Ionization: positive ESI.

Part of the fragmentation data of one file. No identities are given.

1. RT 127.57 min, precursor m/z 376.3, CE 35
313.5 [38]; 314.2 [100]; 332.0 [53]; 334.8 [23]; 353.0 [36]; 359.1 [33]; 360.2 [53]; 371.2 [23]; 373.1 [25]; 374.1 [32]

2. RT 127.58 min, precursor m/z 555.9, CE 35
281.3 [6]; 298.9 [6]; 356.2 [9]; 370.9 [44]; 372.0 [100]; 500.3 [9]; 531.7 [5]; 536.8 [7]; 537.6 [25]; 538.4 [6]

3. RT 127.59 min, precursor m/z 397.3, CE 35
310.1 [51]; 327.0 [30]; 337.2 [49]; 353.0 [28]; 354.1 [48]; 355.0 [86]; 356.1 [53]; 373.6 [37]; 385.2 [40]; 396.9 [100]

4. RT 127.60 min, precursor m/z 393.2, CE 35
154.6 [20]; 273.0 [10]; 309.2 [10]; 337.0 [100]; 351.0 [11]; 352.1 [11]; 370.1 [12]; 379.0 [10]; 388.0 [17]; 393.3 [14]

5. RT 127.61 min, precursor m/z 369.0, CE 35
298.9 [16]; 309.1 [40]; 310.3 [100]; 312.5 [24]; 321.1 [31]; 327.2 [65]; 328.0 [30]; 356.9 [15]; 360.9 [76]; 364.1 [20]

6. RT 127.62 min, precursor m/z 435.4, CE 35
178.9 [28]; 390.6 [24]; 394.1 [60]; 411.9 [100]; 412.9 [38]; 417.2 [25]; 426.3 [34]; 429.3 [46]; 430.1 [23]; 430.9 [24]

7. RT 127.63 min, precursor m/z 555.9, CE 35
299.2 [14]; 371.2 [68]; 372.1 [100]; 482.2 [15]; 500.3 [35]; 514.3 [16]; 537.4 [67]; 538.3 [57]; 544.9 [18]; 555.7 [20]

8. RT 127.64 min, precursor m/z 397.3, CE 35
309.7 [54]; 310.3 [71]; 323.2 [34]; 325.2 [33]; 337.3 [75]; 339.2 [33]; 354.9 [100]; 356.1 [57]; 379.3 [51]; 385.5 [63]

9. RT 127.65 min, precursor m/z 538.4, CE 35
281.1 [20]; 282.2 [30]; 283.3 [35]; 298.8 [33]; 300.0 [23]; 300.8 [35]; 310.2 [16]; 417.2 [11]; 520.3 [41]; 521.1 [100]

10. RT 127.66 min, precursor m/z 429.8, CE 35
191.7 [14]; 310.2 [25]; 311.2 [79]; 341.1 [43]; 358.7 [100]; 359.7 [19]; 385.1 [42]; 386.0 [15]; 402.7 [26]; 411.3 [21]

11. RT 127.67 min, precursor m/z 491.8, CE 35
310.3 [47]; 364.9 [56]; 403.0 [46]; 420.1 [46]; 428.2 [100]; 464.2 [48]; 473.1 [87]; 474.6 [83]; 482.8 [71]; 491.5 [94]

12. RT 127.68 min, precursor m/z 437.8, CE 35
310.1 [80]; 366.1 [100]; 367.2 [59]; 383.5 [78]; 384.3 [73]; 414.3 [60]; 415.0 [90]; 420.2 [56]; 432.6 [61]; 438.0 [73]

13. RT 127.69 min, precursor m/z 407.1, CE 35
365.1 [6]; 366.2 [40]; 383.8 [100]; 389.3 [4]; 397.9 [4]; 400.1 [5]; 401.0 [15]; 401.9 [51]; 403.8 [5]; 407.1 [9]

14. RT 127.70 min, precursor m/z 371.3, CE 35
311.4 [7]; 329.0 [5]; 355.2 [100]

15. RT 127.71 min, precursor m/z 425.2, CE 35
309.2 [22]; 310.2 [27]; 311.2 [43]; 355.2 [19]; 366.2 [100]; 384.0 [58]; 402.1 [34]; 407.2 [30]; 419.7 [19]; 425.2 [23]

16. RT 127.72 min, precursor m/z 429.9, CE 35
173.8 [26]; 191.9 [36]; 310.1 [55]; 311.1 [100]; 341.1 [53]; 358.8 [88]; 359.8 [26]; 384.8 [63]; 386.1 [29]; 402.9 [25]

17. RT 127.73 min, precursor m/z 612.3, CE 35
309.3 [44]; 310.2 [46]; 355.2 [74]; 356.3 [93]; 357.1 [73]; 584.1 [52]; 593.3 [46]; 594.5 [100]; 600.5 [32]; 610.6 [34]

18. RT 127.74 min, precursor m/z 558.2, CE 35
482.2 [59]; 487.6 [32]; 493.6 [45]; 500.2 [32]; 501.3 [37]; 540.3 [100]; 541.2 [38]; 543.1 [57]; 544.0 [29]; 557.8 [100]

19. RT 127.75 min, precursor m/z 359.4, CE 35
271.0 [18]; 287.2 [22]; 288.9 [47]; 318.1 [42]; 335.0 [20]; 335.9 [24]; 341.3 [20]; 347.7 [25]; 356.0 [100]; 359.0 [35]

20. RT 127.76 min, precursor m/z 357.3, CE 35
269.0 [27]; 271.0 [10]; 285.0 [23]; 286.2 [27]; 287.0 [100]; 315.3 [15]; 316.1 [52]; 329.1 [12]; 333.8 [17]; 341.3 [7]

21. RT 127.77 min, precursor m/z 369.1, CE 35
297.0 [27]; 299.0 [24]; 309.3 [47]; 310.2 [100]; 312.8 [34]; 326.5 [25]; 327.2 [62]; 328.1 [46]; 345.6 [32]; 360.9 [50]

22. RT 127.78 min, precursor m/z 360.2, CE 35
315.9 [48]; 317.0 [37]; 319.2 [100]; 336.9 [40]; 339.7 [33]; 341.7 [48]; 348.2 [86]; 356.4 [40]; 357.2 [41]; 358.0 [40]

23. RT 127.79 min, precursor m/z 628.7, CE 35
310.4 [37]; 312.3 [21]; 389.8 [33]; 415.4 [100]; 548.4 [15]; 584.4 [17]; 601.7 [17]; 610.3 [60]; 611.4 [34]; 629.0 [16]

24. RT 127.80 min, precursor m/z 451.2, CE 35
369.2 [4]; 380.1 [4]; 386.8 [5]; 410.2 [100]; 423.9 [4]; 426.2 [5]; 426.8 [6]; 427.7 [78]; 433.3 [6]; 450.9 [13]

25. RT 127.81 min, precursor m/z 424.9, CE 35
310.1 [42]; 311.2 [50]; 366.1 [94]; 383.4 [100]; 401.0 [83]; 401.9 [44]; 406.2 [65]; 407.3 [43]; 418.9 [49]; 424.6 [54]

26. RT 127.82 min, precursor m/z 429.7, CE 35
174.0 [18]; 191.9 [24]; 310.2 [29]; 311.2 [61]; 341.1 [47]; 358.1 [22]; 359.1 [100]; 385.0 [38]; 411.3 [21]; 429.7 [19]

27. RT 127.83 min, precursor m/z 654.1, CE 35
340.9 [40]; 429.2 [54]; 526.3 [27]; 541.3 [100]; 595.3 [29]; 597.2 [31]; 634.9 [69]; 636.3 [56]; 637.6 [42]; 639.0 [41]

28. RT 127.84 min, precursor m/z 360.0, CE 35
289.1 [32]; 315.6 [44]; 318.1 [50]; 319.2 [50]; 336.1 [28]; 336.9 [42]; 339.5 [40]; 341.5 [60]; 348.0 [95]; 357.1 [100]

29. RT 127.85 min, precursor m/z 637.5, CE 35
525.4 [100]; 581.3 [10]

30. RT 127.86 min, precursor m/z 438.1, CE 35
366.2 [71]; 367.5 [67]; 384.2 [80]; 393.2 [41]; 397.1 [57]; 415.0 [100]; 419.5 [45]; 420.3 [56]; 428.2 [41]; 437.8 [95]

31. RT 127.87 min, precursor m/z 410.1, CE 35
367.1 [9]; 368.3 [19]; 369.1 [52]; 385.8 [41]; 386.9 [100]; 391.3 [8]; 403.1 [10]; 403.9 [15]; 404.7 [39]; 410.1 [30]

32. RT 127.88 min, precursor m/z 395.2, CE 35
313.3 [26]; 350.8 [25]; 353.4 [36]; 354.1 [82]; 371.3 [33]; 377.1 [36]; 389.4 [42]; 391.3 [43]; 392.5 [32]; 395.0 [100]

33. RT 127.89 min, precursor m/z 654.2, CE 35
397.3 [48]; 538.1 [37]; 541.3 [83]; 578.6 [35]; 597.2 [40]; 635.6 [99]; 636.4 [100]; 639.1 [46]; 644.6 [37]; 654.5 [55]

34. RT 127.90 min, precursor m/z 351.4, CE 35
224.0 [4]; 240.9 [7]; 241.7 [10]; 258.7 [5]; 259.7 [11]; 305.0 [4]; 310.3 [100]; 326.3 [3]; 327.7 [46]; 351.2 [3]

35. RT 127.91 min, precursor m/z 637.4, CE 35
525.3 [100]; 581.3 [9]

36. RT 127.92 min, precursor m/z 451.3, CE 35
386.9 [3]; 410.3 [100]; 424.4 [4]; 426.3 [8]; 427.1 [15]; 427.8 [56]; 433.4 [3]; 445.3 [6]

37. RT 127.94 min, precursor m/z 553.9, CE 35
471.7 [48]; 493.5 [43]; 495.3 [40]; 497.3 [39]; 511.5 [49]; 535.2 [100]; 536.1 [78]; 541.7 [37]; 543.7 [43]; 554.1 [59]

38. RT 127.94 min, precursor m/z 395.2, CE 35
309.3 [38]; 335.3 [47]; 353.4 [55]; 354.3 [82]; 375.0 [66]; 377.0 [100]; 390.1 [45]; 391.3 [40]; 392.3 [40]; 395.3 [79]

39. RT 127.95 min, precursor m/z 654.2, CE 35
532.0 [28]; 537.4 [52]; 541.4 [57]; 635.6 [100]; 636.6 [34]; 637.8 [29]; 639.3 [26]; 639.9 [26]; 644.5 [31]; 654.3 [30]

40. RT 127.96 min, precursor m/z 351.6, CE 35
223.9 [4]; 240.9 [7]; 242.0 [11]; 258.7 [6]; 259.8 [12]; 276.7 [3]; 305.2 [4]; 310.2 [100]; 327.2 [13]; 327.8 [40]

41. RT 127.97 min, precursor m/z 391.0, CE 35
306.2 [57]; 313.5 [28]; 314.4 [90]; 315.3 [49]; 334.0 [94]; 335.2 [48]; 346.0 [24]; 362.3 [100]; 363.3 [25]; 372.4 [23]

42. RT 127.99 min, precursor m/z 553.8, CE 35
435.8 [30]; 476.7 [29]; 511.4 [28]; 520.2 [35]; 535.4 [79]; 536.6 [51]; 538.3 [50]; 541.5 [43]; 542.5 [100]; 552.1 [51]

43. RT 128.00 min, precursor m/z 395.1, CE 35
339.1 [38]; 351.1 [49]; 353.0 [66]; 354.2 [100]; 371.0 [44]; 375.8 [40]; 377.2 [87]; 382.8 [51]; 388.8 [51]; 395.4 [76]

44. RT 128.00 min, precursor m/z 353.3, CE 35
260.9 [4]; 308.9 [5]; 311.0 [8]; 312.1 [48]; 329.8 [100]; 330.6 [6]; 335.1 [5]; 341.8 [4]; 346.8 [7]; 347.6 [12]

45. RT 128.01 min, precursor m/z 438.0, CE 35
310.4 [56]; 366.1 [91]; 367.1 [95]; 384.0 [73]; 384.9 [67]; 396.6 [95]; 397.3 [69]; 411.1 [61]; 432.0 [63]; 437.9 [100]

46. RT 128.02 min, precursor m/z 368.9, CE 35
297.0 [43]; 299.1 [36]; 309.1 [46]; 310.2 [100]; 312.5 [43]; 327.2 [95]; 345.1 [71]; 360.3 [37]; 362.9 [93]; 364.0 [44]

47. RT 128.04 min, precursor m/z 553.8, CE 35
463.9 [91]; 480.0 [72]; 510.3 [82]; 519.0 [83]; 530.1 [62]; 531.0 [58]; 538.8 [68]; 544.6 [100]; 549.7 [64]; 554.2 [78]

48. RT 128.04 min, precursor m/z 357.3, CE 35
269.2 [32]; 271.1 [11]; 284.9 [32]; 286.3 [40]; 286.9 [100]; 312.9 [12]; 316.2 [31]; 329.1 [10]; 333.8 [17]; 334.9 [11]

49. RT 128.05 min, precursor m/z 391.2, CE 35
313.3 [31]; 314.2 [53]; 315.2 [100]; 318.4 [29]; 349.9 [41]; 363.2 [50]; 367.8 [35]; 373.0 [62]; 388.3 [34]; 390.9 [61]

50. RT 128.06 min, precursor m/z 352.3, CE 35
282.1 [6]; 308.2 [4]; 311.1 [100]; 311.9 [5]; 325.9 [3]; 326.9 [3]; 328.0 [6]; 328.8 [48]; 329.8 [17]; 340.8 [4]

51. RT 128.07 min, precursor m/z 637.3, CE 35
525.3 [100]; 581.3 [8]

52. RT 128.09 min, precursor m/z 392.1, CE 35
149.0 [22]; 315.2 [100]; 319.6 [14]; 333.0 [13]; 347.3 [15]; 347.9 [13]; 369.0 [26]; 372.9 [16]; 374.1 [28]; 381.9 [20]

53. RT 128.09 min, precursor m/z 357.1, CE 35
269.1 [23]; 271.1 [10]; 285.0 [21]; 286.1 [22]; 287.0 [100]; 314.9 [9]; 316.2 [33]; 328.1 [15]; 333.8 [10]; 357.0 [11]

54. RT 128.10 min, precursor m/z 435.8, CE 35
178.9 [53]; 196.5 [23]; 392.2 [31]; 394.4 [62]; 411.2 [29]; 412.1 [100]; 415.2 [24]; 429.3 [44]; 430.1 [49]; 435.9 [22]

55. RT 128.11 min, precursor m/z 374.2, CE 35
311.4 [41]; 331.8 [45]; 332.7 [41]; 347.5 [40]; 350.8 [50]; 355.9 [61]; 358.1 [100]; 369.0 [39]; 371.3 [43]; 374.0 [98]

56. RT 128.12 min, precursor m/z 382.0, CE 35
310.1 [100]; 311.3 [29]; 327.2 [23]; 328.0 [17]; 329.2 [57]; 337.6 [15]; 353.0 [76]; 363.3 [18]; 375.1 [22]; 377.2 [23]

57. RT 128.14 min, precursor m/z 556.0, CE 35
487.3 [52]; 491.1 [85]; 495.1 [55]; 500.1 [57]; 500.7 [43]; 513.4 [36]; 537.3 [100]; 538.3 [45]; 545.7 [64]; 555.9 [58]

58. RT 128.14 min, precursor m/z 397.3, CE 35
310.1 [100]; 327.1 [28]; 337.3 [81]; 353.2 [44]; 354.1 [30]; 355.1 [85]; 356.1 [37]; 374.1 [30]; 378.8 [45]; 397.1 [80]

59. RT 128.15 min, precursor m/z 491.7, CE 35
379.1 [68]; 433.2 [69]; 446.3 [38]; 450.2 [82]; 467.6 [49]; 472.7 [45]; 473.4 [100]; 476.7 [46]; 482.9 [44]; 489.0 [44]

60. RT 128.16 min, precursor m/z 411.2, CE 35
320.8 [49]; 367.6 [40]; 369.2 [43]; 370.1 [38]; 385.9 [53]; 386.9 [47]; 387.9 [72]; 393.1 [37]; 406.0 [30]; 411.1 [100]

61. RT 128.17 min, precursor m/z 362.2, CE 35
278.1 [25]; 282.2 [16]; 296.2 [23]; 317.2 [18]; 317.9 [100]; 318.8 [49]; 335.1 [34]; 336.0 [19]; 338.9 [14]; 346.1 [14]

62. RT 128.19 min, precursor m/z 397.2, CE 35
310.1 [100]; 337.2 [43]; 353.0 [25]; 354.1 [51]; 355.1 [69]; 356.1 [30]; 373.6 [51]; 379.2 [63]; 390.2 [24]; 391.3 [24]

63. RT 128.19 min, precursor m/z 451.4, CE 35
369.1 [5]; 407.3 [3]; 409.1 [5]; 410.2 [100]; 426.8 [12]; 427.7 [61]; 433.1 [7]; 444.7 [4]; 445.5 [7]; 451.0 [12]

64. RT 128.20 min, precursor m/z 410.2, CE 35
327.6 [17]; 337.7 [14]; 338.9 [13]; 367.0 [15]; 369.2 [87]; 386.2 [28]; 386.9 [100]; 391.9 [40]; 404.8 [49]; 410.1 [50]

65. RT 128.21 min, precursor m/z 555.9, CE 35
366.0 [40]; 441.6 [50]; 483.5 [74]; 485.4 [41]; 496.4 [53]; 500.4 [85]; 512.6 [100]; 537.3 [77]; 540.1 [46]; 546.4 [52]

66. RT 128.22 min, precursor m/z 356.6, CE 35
267.2 [21]; 268.0 [19]; 269.0 [18]; 284.9 [48]; 286.0 [100]; 286.9 [37]; 312.3 [11]; 315.0 [40]; 328.0 [27]; 332.6 [19]

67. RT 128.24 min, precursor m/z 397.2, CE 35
310.2 [100]; 337.1 [43]; 340.8 [49]; 353.9 [71]; 355.1 [99]; 356.0 [69]; 370.7 [37]; 374.0 [62]; 379.2 [52]; 397.0 [66]

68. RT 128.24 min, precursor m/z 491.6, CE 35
367.2 [31]; 379.1 [39]; 380.5 [37]; 434.9 [31]; 446.9 [34]; 450.2 [31]; 467.6 [60]; 473.0 [100]; 474.1 [28]; 479.5 [28]

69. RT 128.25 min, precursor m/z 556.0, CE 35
427.8 [47]; 500.3 [60]; 511.2 [31]; 517.6 [34]; 529.4 [42]; 537.4 [92]; 538.3 [44]; 543.6 [35]; 546.3 [57]; 556.0 [100]

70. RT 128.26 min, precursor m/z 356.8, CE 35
268.0 [27]; 269.0 [14]; 284.8 [48]; 286.0 [100]; 287.0 [45]; 315.0 [48]; 328.1 [36]; 329.3 [11]; 333.0 [12]; 356.8 [14]

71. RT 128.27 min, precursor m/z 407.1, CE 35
316.9 [15]; 317.9 [18]; 334.8 [10]; 365.2 [19]; 366.2 [52]; 383.3 [45]; 384.0 [100]; 400.6 [13]; 401.7 [70]; 407.0 [12]

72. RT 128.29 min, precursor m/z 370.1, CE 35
309.5 [35]; 310.1 [89]; 326.4 [18]; 327.1 [65]; 328.1 [100]; 345.9 [59]; 351.1 [17]; 363.2 [17]; 364.0 [36]; 370.1 [25]

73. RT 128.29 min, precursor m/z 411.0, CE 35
320.9 [18]; 367.9 [25]; 369.2 [70]; 385.9 [25]; 386.9 [100]; 388.0 [13]; 392.2 [18]; 393.3 [12]; 404.8 [40]; 411.1 [31]

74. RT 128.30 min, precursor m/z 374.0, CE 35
309.3 [23]; 310.1 [30]; 311.2 [100]; 328.0 [22]; 328.9 [61]; 329.9 [25]; 350.9 [56]; 355.3 [33]; 356.4 [38]; 373.9 [39]

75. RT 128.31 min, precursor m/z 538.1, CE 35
281.2 [19]; 282.1 [20]; 298.1 [5]; 298.8 [24]; 299.8 [30]; 416.1 [6]; 520.0 [100]

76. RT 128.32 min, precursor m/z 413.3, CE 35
301.2 [14]; 342.1 [13]; 357.7 [18]; 368.9 [21]; 372.2 [100]; 386.0 [10]; 386.9 [14]; 389.2 [33]; 389.9 [99]; 395.2 [42]

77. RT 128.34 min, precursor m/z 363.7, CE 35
278.2 [42]; 285.9 [45]; 318.8 [92]; 319.8 [73]; 322.0 [76]; 339.8 [92]; 345.2 [73]; 346.1 [71]; 361.2 [100]; 363.9 [53]

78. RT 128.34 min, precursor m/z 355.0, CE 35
267.0 [27]; 269.0 [11]; 285.0 [100]; 300.9 [6]; 311.2 [8]; 313.3 [11]; 314.2 [12]; 326.9 [20]; 332.0 [16]; 354.9 [10]

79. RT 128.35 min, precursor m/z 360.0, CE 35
289.0 [29]; 315.5 [61]; 317.0 [47]; 318.1 [41]; 319.0 [32]; 333.8 [28]; 336.9 [32]; 341.5 [100]; 347.9 [34]; 360.1 [52]

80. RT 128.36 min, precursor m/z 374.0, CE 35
310.5 [29]; 311.2 [100]; 328.8 [40]; 329.9 [28]; 350.5 [33]; 355.2 [32]; 362.3 [25]; 364.9 [30]; 371.1 [27]; 374.0 [50]

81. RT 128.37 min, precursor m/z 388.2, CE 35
311.2 [100]; 312.2 [40]; 328.1 [35]; 328.8 [30]; 330.1 [42]; 343.9 [29]; 347.1 [35]; 364.6 [46]; 370.2 [43]; 385.2 [24]

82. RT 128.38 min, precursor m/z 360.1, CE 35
244.0 [37]; 289.2 [36]; 315.9 [73]; 318.9 [38]; 336.6 [55]; 341.5 [100]; 347.9 [48]; 350.8 [47]; 355.6 [41]; 359.9 [98]

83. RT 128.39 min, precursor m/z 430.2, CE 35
191.9 [12]; 310.2 [100]; 311.2 [15]; 342.1 [13]; 359.0 [16]; 359.8 [17]; 385.0 [12]; 389.1 [15]; 412.2 [23]; 430.0 [14]

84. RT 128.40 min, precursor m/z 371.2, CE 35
295.3 [21]; 329.1 [16]; 329.8 [18]; 347.7 [50]; 352.6 [16]; 353.4 [27]; 355.1 [100]; 361.7 [16]; 365.7 [16]; 370.9 [23]

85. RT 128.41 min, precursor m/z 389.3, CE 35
313.1 [100]; 317.0 [28]; 344.9 [21]; 347.9 [20]; 360.9 [40]; 362.1 [25]; 365.7 [37]; 371.0 [46]; 386.4 [20]; 389.6 [29]

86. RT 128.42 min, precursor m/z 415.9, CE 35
295.3 [91]; 309.3 [58]; 310.2 [73]; 344.9 [83]; 345.9 [58]; 375.0 [100]; 392.9 [87]; 397.4 [75]; 398.1 [63]; 415.7 [87]

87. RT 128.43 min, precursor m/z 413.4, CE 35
301.1 [14]; 308.2 [10]; 353.1 [11]; 369.0 [20]; 370.3 [10]; 372.2 [100]; 389.8 [93]; 390.8 [15]; 395.1 [26]; 396.1 [13]

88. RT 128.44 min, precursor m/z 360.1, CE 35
233.9 [51]; 244.1 [35]; 287.9 [36]; 314.9 [32]; 315.7 [53]; 316.8 [85]; 336.7 [78]; 341.6 [100]; 348.1 [32]; 360.1 [86]

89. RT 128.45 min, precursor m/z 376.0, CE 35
299.3 [32]; 313.2 [100]; 316.4 [33]; 330.8 [74]; 332.0 [92]; 334.8 [24]; 349.0 [26]; 352.0 [27]; 352.9 [36]; 357.3 [64]

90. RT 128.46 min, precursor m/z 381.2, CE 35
310.2 [100]; 324.9 [64]; 327.1 [72]; 337.1 [47]; 339.0 [46]; 340.1 [46]; 352.9 [86]; 357.9 [45]; 363.1 [78]; 374.8 [49]

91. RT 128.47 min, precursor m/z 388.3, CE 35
312.3 [71]; 313.9 [43]; 344.1 [51]; 346.3 [37]; 347.1 [50]; 362.9 [30]; 364.7 [100]; 370.2 [86]; 379.7 [31]; 384.2 [33]

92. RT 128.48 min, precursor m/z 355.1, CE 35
267.0 [32]; 268.9 [7]; 285.0 [100]; 301.0 [6]; 310.9 [9]; 314.1 [12]; 327.0 [14]; 331.8 [16]; 336.8 [9]; 354.9 [18]

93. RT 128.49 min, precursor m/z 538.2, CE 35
281.1 [34]; 282.1 [30]; 283.2 [22]; 298.7 [62]; 299.9 [44]; 300.9 [31]; 417.2 [8]; 519.3 [11]; 520.0 [100]; 521.0 [77]

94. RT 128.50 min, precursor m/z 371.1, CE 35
310.2 [83]; 311.2 [73]; 327.7 [53]; 328.4 [28]; 329.0 [61]; 347.1 [33]; 347.8 [63]; 353.1 [34]; 355.2 [100]; 370.8 [46]

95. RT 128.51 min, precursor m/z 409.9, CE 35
367.5 [20]; 368.1 [44]; 369.2 [20]; 384.8 [14]; 386.0 [100]; 386.9 [31]; 392.1 [13]; 403.1 [22]; 403.9 [32]; 404.8 [14]

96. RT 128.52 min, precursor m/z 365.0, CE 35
277.0 [54]; 309.0 [52]; 320.2 [91]; 320.9 [100]; 321.8 [51]; 324.5 [54]; 346.3 [69]; 347.2 [65]; 361.9 [82]; 364.9 [51]

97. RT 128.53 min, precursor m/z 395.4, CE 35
308.1 [26]; 319.0 [20]; 335.2 [28]; 338.9 [26]; 351.9 [18]; 353.0 [22]; 354.1 [100]; 371.9 [46]; 377.2 [48]; 385.7 [26]

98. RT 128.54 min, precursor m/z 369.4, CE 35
309.4 [42]; 310.2 [99]; 324.8 [25]; 327.0 [60]; 328.1 [100]; 345.3 [26]; 345.9 [67]; 351.0 [54]; 363.0 [25]; 363.9 [34]

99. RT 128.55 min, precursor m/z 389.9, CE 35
260.8 [43]; 313.3 [95]; 316.1 [47]; 345.1 [39]; 346.0 [51]; 361.1 [35]; 362.2 [68]; 371.2 [63]; 372.2 [43]; 389.7 [100]

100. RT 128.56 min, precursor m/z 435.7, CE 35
323.0 [42]; 345.0 [17]; 361.1 [17]; 375.1 [21]; 393.3 [22]; 394.1 [38]; 411.9 [100]; 417.1 [46]; 429.1 [19]; 429.9 [18]
